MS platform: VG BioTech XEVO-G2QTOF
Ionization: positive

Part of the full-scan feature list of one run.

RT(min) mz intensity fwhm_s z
5.62 579.186 3.6e2 6 -
5.62 609.143 2.3e2 2 -
5.62 90.506 1.5e2 2 -
5.63 579.200 2.3e2 3 -
5.63 511.203 2.2e2 11 -
5.63 190.958 1.2e2 4 -
5.63 209.152 1.7e2 3 -
5.63 171.150 1.3e2 1 -
5.63 156.965 1.2e2 3 -
5.64 186.954 2.4e2 11 -
5.64 128.951 2.2e2 3 -
5.64 153.123 1.3e2 7 -
5.64 125.097 1.3e2 2 -
5.64 666.166 1.1e2 2 -
5.64 169.976 3.1e2 4 -
5.64 184.987 1.6e2 4 -
5.64 169.084 1.4e2 3 -
5.64 111.519 1.4e2 3 -
5.64 971.648 1.3e2 4 -
5.67 1289.509 2.7e2 3 1
5.67 130.966 2.7e2 9 -
5.67 1108.004 1.5e2 4 -
5.67 1290.186 3.1e2 3 -
5.67 1110.461 1.7e2 4 -
5.67 512.185 1.7e2 3 -
5.67 183.137 1.3e2 13 -
5.67 969.785 1.2e2 3 -
5.68 1108.309 1.8e2 4 -
5.68 311.571 2.0e2 2 -
5.69 112.019 3.4e2 4 -
5.69 199.989 1.4e2 5 -
5.69 1077.030 1.4e2 5 -
5.69 528.203 3.5e2 5 -
5.69 333.087 1.7e2 3 -
5.69 1289.473 1.7e2 4 -
5.69 1107.603 1.6e2 5 -
5.69 549.164 1.3e2 2 -
5.70 188.956 1.2e2 6 -
5.70 1107.882 2.9e2 1 -
5.70 1107.758 2.7e2 4 -
